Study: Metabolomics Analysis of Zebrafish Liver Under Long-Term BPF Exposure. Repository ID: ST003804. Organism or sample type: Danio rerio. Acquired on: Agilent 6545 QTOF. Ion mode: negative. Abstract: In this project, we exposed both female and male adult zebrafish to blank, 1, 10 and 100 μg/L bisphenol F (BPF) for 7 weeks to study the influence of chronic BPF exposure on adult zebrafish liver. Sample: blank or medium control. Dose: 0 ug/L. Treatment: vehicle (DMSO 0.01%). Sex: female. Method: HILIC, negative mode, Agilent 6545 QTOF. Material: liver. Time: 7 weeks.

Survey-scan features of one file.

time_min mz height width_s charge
0.26 119.0 1.1e4 13 -
0.46 119.0 1.1e4 6 -
0.64 89.0 7.5e2 18 -
0.66 232.9 1.2e3 19 -
0.67 104.0 2.4e3 23 -
0.71 77.0 3.2e3 71 -
0.71 473.8 1.3e3 18 -
0.71 440.9 1.3e3 18 -
0.72 208.9 1.4e3 18 -
0.74 338.9 1.9e3 18 -
0.77 137.9 1.0e3 18 -
0.77 397.9 9.7e2 16 -
0.79 414.9 5.0e3 18 1
0.79 135.9 2.3e3 18 -
0.79 166.1 1.9e3 28 -
0.79 518.8 1.8e3 18 -
0.81 336.9 1.5e4 18 -
0.81 517.9 8.8e2 17 -
0.81 398.9 8.4e2 17 -
0.82 474.8 6.4e3 17 1
0.82 173.0 6.0e3 19 -
0.82 396.9 4.3e3 18 -
0.82 335.9 2.8e3 18 -
0.82 258.9 1.1e3 19 -
0.82 292.9 8.1e2 18 -
0.84 413.9 1.2e3 17 -
0.84 395.9 1.1e3 16 -
0.84 310.9 1.1e3 18 -
0.84 492.9 1.1e3 17 -
0.86 97.0 2.0e3 44 -
0.86 154.9 8.3e2 20 -
0.89 279.1 7.9e2 5 -
0.91 683.3 8.1e3 4 1
0.91 841.5 1.7e3 4 -
0.92 865.5 1.6e5 5 1
0.92 509.3 1.3e5 5 1
0.92 525.3 5.3e3 5 1
0.92 507.3 2.4e3 5 1
0.92 465.3 1.1e3 5 -
0.92 647.2 9.1e2 4 -
0.92 485.1 8.9e2 5 -
0.92 769.5 8.8e2 4 -
0.92 489.3 8.5e2 8 -
0.92 795.5 7.8e2 4 -
0.94 325.2 6.5e3 5 1
0.94 265.1 3.6e3 6 -
0.94 339.2 3.5e3 6 1
0.94 279.2 2.5e3 5 -
0.94 298.9 1.7e3 5 -
0.94 773.5 1.7e3 5 1
0.94 747.5 1.7e3 5 1
0.94 481.3 1.6e3 5 1
0.94 543.3 1.5e3 5 1
0.94 495.1 1.2e3 4 -
0.96 328.2 1.9e4 3 -
0.96 281.2 1.8e4 3 -
0.96 473.3 1.1e4 7 1
0.96 283.3 1.0e4 3 -
0.96 321.2 9.1e3 5 1
0.96 497.3 8.5e3 6 1
0.96 311.2 6.2e3 6 1
0.96 434.2 3.4e3 6 1
0.96 527.3 2.7e3 4 1
0.96 297.2 2.1e3 6 1
0.96 408.2 2.0e3 6 1
0.96 687.3 1.5e3 4 -
0.96 590.4 1.2e3 7 -
0.96 524.3 1.2e3 6 -
0.96 386.2 1.2e3 6 -
0.97 229.1 4.2e4 5 1
0.97 605.4 5.7e3 5 1
0.97 362.2 1.7e3 6 -
0.97 591.4 1.1e3 7 -
0.97 535.3 1.1e3 6 -
0.97 559.3 9.4e2 5 -
0.97 360.2 9.0e2 6 -
0.97 337.3 8.4e2 7 -
0.97 388.2 8.3e2 5 -
0.99 327.2 3.0e5 5 1
0.99 513.3 2.1e5 6 1
0.99 249.0 4.8e4 28 -
0.99 283.3 2.8e4 6 1
0.99 834.5 6.3e3 7 1
0.99 253.2 4.4e3 4 -
0.99 277.2 3.0e3 3 1
0.99 307.3 2.2e3 6 1
0.99 305.2 2.2e3 6 1
0.99 331.3 1.6e3 7 -
0.99 909.5 1.3e3 6 1
0.99 450.2 1.1e3 7 -
0.99 357.3 1.1e3 5 -
0.99 165.0 1.0e3 4 -
0.99 907.5 9.3e2 7 1
0.99 332.2 8.4e2 5 -
0.99 358.2 7.8e2 6 -
0.99 655.5 7.5e2 5 -
1.01 281.2 8.7e4 6 1
1.01 279.2 8.6e4 7 1
1.01 301.2 6.1e4 6 1
1.01 883.5 1.7e4 7 1
1.01 429.4 1.7e4 5 1
1.01 881.5 1.2e4 7 1
1.01 806.5 3.0e3 8 1
1.01 855.5 2.4e3 9 1
1.01 879.5 1.5e3 8 1
1.01 354.2 1.1e3 6 -
1.01 424.2 1.0e3 7 -
1.01 269.2 9.7e2 4 -
1.01 454.2 9.5e2 5 -
1.01 355.3 9.2e2 7 1
1.01 305.2 8.8e2 5 -
1.01 239.1 8.3e2 6 -
1.01 290.1 8.1e2 4 -
1.02 309.2 2.0e3 6 1
1.02 621.4 1.4e3 7 1
1.02 857.5 1.3e3 9 1
1.02 269.1 8.3e2 12 -
1.02 896.6 8.2e2 6 -
1.04 255.2 1.0e5 7 1
1.04 762.5 1.8e4 6 1
1.04 790.5 1.1e4 7 1
1.04 764.5 6.3e3 7 1
1.04 788.5 5.5e3 7 1
1.04 786.5 3.6e3 7 1
1.04 746.5 1.4e3 7 -
1.04 348.2 1.3e3 8 -
1.04 241.2 1.1e3 7 -
1.04 267.2 1.0e3 7 -
1.04 254.2 8.7e2 8 -
1.06 293.2 2.2e4 7 1
1.06 736.5 3.1e3 7 1
1.06 227.2 1.8e3 8 -
1.06 938.6 1.6e3 7 1
1.06 836.5 1.1e3 11 1
1.06 918.6 1.0e3 8 1
1.06 346.2 7.5e2 9 -
1.06 760.5 7.5e2 7 1
1.07 866.6 2.9e5 7 1
1.07 515.3 1.8e5 8 1
1.07 892.6 4.5e4 7 1
1.07 890.6 2.3e4 7 1
1.07 894.6 1.6e4 7 1
1.07 850.6 1.6e4 7 1
1.07 912.5 3.5e3 7 1
1.07 824.5 2.6e3 8 1
1.07 880.6 2.5e3 7 1
1.07 876.6 2.4e3 7 1
1.07 914.6 1.9e3 7 1
1.07 878.6 1.7e3 7 1
1.07 888.5 1.4e3 8 1
1.07 916.6 1.2e3 7 1
1.07 874.6 1.2e3 8 1
1.07 940.6 1.1e3 8 1
1.07 920.6 9.7e2 8 1
1.07 199.2 7.8e2 6 -
1.09 820.6 5.5e4 7 1
1.09 840.5 4.7e4 7 1
1.09 529.3 3.7e4 12 1
1.09 818.6 2.9e4 7 1
1.09 864.5 1.0e4 8 1
1.09 844.6 9.4e3 7 1
1.09 846.6 5.8e3 8 1
1.09 804.6 3.0e3 7 1
1.09 816.5 2.4e3 7 1
1.09 792.5 2.2e3 9 1
1.09 848.6 2.0e3 7 1
1.09 802.6 1.6e3 7 1
1.09 826.6 1.4e3 7 1
1.09 794.6 9.8e2 8 1
1.09 854.6 9.2e2 7 1
1.09 828.6 8.8e2 8 1
1.09 501.3 8.5e2 14 -
1.09 838.5 7.3e2 9 1
1.11 496.3 1.6e3 8 -
1.13 171.1 1.7e3 7 -
1.14 248.1 3.1e3 7 -
1.14 545.3 2.3e3 5 -
1.14 364.2 1.3e3 5 -
1.16 385.2 1.4e3 4 -
1.16 384.1 1.4e3 8 -
1.16 336.1 1.0e3 8 -
1.16 388.2 7.7e2 7 -
1.18 157.1 4.6e3 7 -
1.18 245.0 1.6e3 8 -
1.18 378.2 1.0e3 7 -
1.18 260.1 8.3e2 4 -
1.18 381.2 7.5e2 6 -
1.19 545.3 4.4e3 5 1
1.19 763.6 2.4e3 7 1
1.19 362.2 1.1e3 8 -
1.23 531.3 4.3e6 7 1
1.23 69.0 1.3e3 4 -
1.23 310.1 1.1e3 6 -
1.24 498.3 3.2e4 5 1
1.24 113.0 8.5e3 5 -
1.24 143.1 1.1e3 6 -
1.26 628.3 5.7e4 5 1
1.26 524.3 1.9e4 5 1
1.26 480.3 9.4e3 4 1
1.26 220.1 8.0e3 4 -
1.26 612.3 2.7e3 5 1
1.26 185.0 2.2e3 4 -
1.26 568.3 9.6e2 4 -
1.26 610.4 9.3e2 4 -
1.26 481.2 9.3e2 4 -
1.26 115.1 7.7e2 42 -
1.28 556.3 1.6e5 4 1
1.28 582.3 7.5e4 4 1
1.28 580.3 2.5e4 4 1
1.28 602.3 9.2e3 4 1
1.28 452.3 8.1e3 4 -
1.28 540.3 8.0e3 4 -
1.28 617.3 5.3e3 4 -
1.28 568.3 4.6e3 5 1
1.28 619.3 4.0e3 4 1
1.28 478.3 4.0e3 4 -
1.28 409.2 3.8e3 3 -
1.28 566.3 3.7e3 5 -
1.28 182.0 3.1e3 4 -
1.28 570.3 1.7e3 4 -
1.28 564.3 1.3e3 4 -
1.28 277.1 9.8e2 4 -
1.29 514.3 5.5e4 4 -
1.29 91.0 9.7e3 44 -
1.29 547.3 4.9e3 4 -
1.29 237.1 1.7e3 4 -
1.29 262.1 1.5e3 4 -
1.29 103.0 1.3e3 6 -
1.29 290.1 1.2e3 5 -
1.29 264.1 1.0e3 4 -
1.31 242.0 5.2e3 4 -
1.31 228.0 3.1e3 4 -
1.31 213.0 1.8e3 6 -
1.31 234.1 1.3e3 5 -
1.31 238.1 8.8e2 4 -
1.33 84.0 2.5e3 17 -
1.34 89.0 1.1e3 7 -
1.38 783.2 3.1e3 15 1
1.38 97.0 1.6e3 5 -
1.39 705.3 8.0e4 14 1
1.54 123.9 1.1e3 24 -
1.54 105.9 9.7e2 28 -
1.56 196.9 7.8e2 15 -
1.58 560.9 1.5e3 20 -
1.58 109.0 1.0e3 16 -
1.58 414.9 7.9e2 14 -
1.61 474.8 9.0e2 22 -
1.61 396.9 7.6e2 16 -
1.63 426.8 1.7e3 17 -
1.64 337.9 1.2e4 22 1
1.64 339.9 3.8e3 31 -
1.64 255.2 2.2e3 35 -
1.64 97.0 1.9e3 30 -
1.66 428.8 1.4e3 19 -
1.66 310.9 8.1e2 8 -
1.66 440.9 8.0e2 9 -
1.68 173.0 1.1e4 9 1
1.68 336.9 6.7e3 8 -
1.68 232.9 1.9e3 8 -
1.68 311.2 1.5e3 13 -
1.68 335.9 1.4e3 8 -
1.68 257.9 1.1e3 9 -
1.68 338.9 9.2e2 13 -
1.68 380.9 8.3e2 8 -
1.69 258.9 5.8e3 8 1
1.69 154.9 1.6e3 9 -
1.69 199.0 1.5e3 10 -
1.69 820.6 1.1e3 9 1
1.71 166.1 4.9e3 10 1
1.71 866.6 2.4e3 10 -
1.71 205.9 2.4e3 14 -
1.71 276.9 1.5e3 8 -
1.71 325.2 1.2e3 14 -
1.73 203.9 2.4e3 13 -
1.74 213.0 1.9e4 8 1
1.74 261.0 2.7e3 7 -
1.74 250.0 1.3e3 16 -
1.76 553.3 1.2e3 9 -
1.76 81.0 1.1e3 11 -
1.76 809.2 9.5e2 11 1
1.76 826.2 9.0e2 8 -
1.78 827.2 5.0e3 8 1
1.78 742.4 2.8e3 8 1
1.78 113.0 1.3e3 14 -
1.78 183.0 8.3e2 14 -
1.79 531.3 1.1e6 7 1
1.79 249.0 9.0e4 15 -
1.79 116.9 5.2e3 14 -
1.79 731.3 1.0e3 10 1
1.81 114.9 1.2e4 14 -
1.81 498.3 8.7e3 6 1
1.81 529.3 3.6e3 6 1
1.83 242.0 1.4e4 4 1
1.83 628.3 2.2e3 4 -
1.83 316.3 1.4e3 3 -
1.84 556.3 4.1e4 4 1
1.84 228.0 2.3e4 4 -
1.84 452.3 7.7e3 3 -
1.84 582.3 6.7e3 4 -
1.84 524.3 6.6e3 4 -
1.84 237.1 4.3e3 4 -
1.84 238.1 3.7e3 4 -
1.84 129.0 3.6e3 4 -
1.84 580.3 3.4e3 4 -
1.84 540.3 2.8e3 4 -
1.84 115.0 2.2e3 3 -
1.84 339.1 1.7e3 4 -
1.84 545.3 1.6e3 5 -
1.84 584.4 1.6e3 4 -
1.84 325.1 1.3e3 4 -
1.84 378.2 1.1e3 4 -
1.84 261.1 1.0e3 6 -
1.84 87.0 9.0e2 4 -
1.84 217.0 7.6e2 4 -
1.86 121.0 2.8e4 4 -
1.86 547.3 2.2e4 4 1
1.86 617.3 9.8e3 4 1
1.86 91.0 7.8e3 131 1
1.86 568.3 7.1e3 4 1
1.86 619.3 6.3e3 4 -
1.86 301.2 1.9e3 4 -
1.86 101.1 1.5e3 7 -
1.86 264.1 1.5e3 5 -
1.86 115.1 1.5e3 5 -
1.86 377.2 1.4e3 4 -
1.86 215.0 1.4e3 3 -
1.86 384.2 1.2e3 4 1
1.86 123.9 1.1e3 11 -
1.86 496.3 1.1e3 3 -
1.86 330.2 1.0e3 4 -
1.86 273.2 7.9e2 7 -
1.88 514.3 2.6e5 5 1
1.88 284.7 1.6e3 4 -
1.89 215.1 2.4e3 7 -
1.89 688.2 2.1e3 4 -
1.89 246.0 1.7e3 6 -
1.89 263.0 9.7e2 7 -
1.91 127.0 1.4e3 6 -
1.91 355.1 9.5e2 6 -
1.91 308.1 9.5e2 6 -
1.93 224.1 2.0e3 6 -
1.93 560.9 9.0e2 118 -
1.93 276.1 8.6e2 9 -
1.94 95.0 7.2e4 153 -
1.94 556.4 1.4e4 6 1
1.94 730.3 4.8e3 7 1
1.94 275.6 3.4e3 7 1
1.94 117.1 1.1e3 8 -
1.94 467.2 7.9e2 7 -
1.96 97.0 1.7e3 4 -
1.96 341.1 1.1e3 8 -
1.98 546.2 1.6e3 9 -
1.98 248.0 1.5e3 7 -
1.99 281.1 1.1e3 7 -
2.03 134.0 1.7e3 7 -
2.04 498.3 1.8e4 9 1
2.04 672.3 6.6e3 9 1
2.04 357.1 4.0e3 8 -
2.04 215.0 3.5e3 9 1
2.06 280.1 5.0e3 13 1
2.08 249.1 2.8e3 8 -
2.09 237.1 7.3e2 44 -
2.11 188.0 1.8e3 9 -
2.11 465.3 1.1e3 13 1
2.19 234.1 1.4e4 10 1
2.19 145.0 5.6e3 9 1
2.19 408.0 3.5e3 11 1
2.19 283.3 1.6e3 138 -
2.19 235.1 1.5e3 12 -
2.19 311.2 9.0e2 55 -
2.21 97.0 2.1e3 17 -
2.21 322.1 1.4e3 11 -
2.21 206.0 1.0e3 14 -
2.24 111.0 1.4e3 8 -
2.24 229.1 8.0e2 10 -
2.26 232.1 6.0e3 12 1
2.28 231.6 3.0e4 12 1
2.28 111.0 7.9e3 8 -
2.28 318.5 3.6e3 12 1
2.28 319.0 1.3e3 12 -
2.28 473.3 9.0e2 13 -
2.29 357.5 1.4e3 13 1
2.31 83.0 8.5e2 14 -
2.33 201.1 2.0e3 20 -
2.33 375.1 1.1e3 15 -
2.34 267.0 3.2e3 9 1
2.34 96.0 2.8e3 158 -
2.36 270.0 1.8e3 10 -
2.38 210.0 2.2e3 11 -
2.39 477.2 9.7e2 14 1
2.39 390.1 8.9e2 10 -
2.41 185.0 1.3e3 11 -
2.43 232.9 1.3e3 50 -
2.46 224.5 9.5e3 14 1
2.46 103.0 2.4e3 12 -
2.46 518.8 9.8e2 47 1
2.48 225.0 2.2e3 15 -
2.48 311.5 1.4e3 13 -
2.49 87.0 9.9e2 13 -
2.51 97.0 2.1e3 33 -
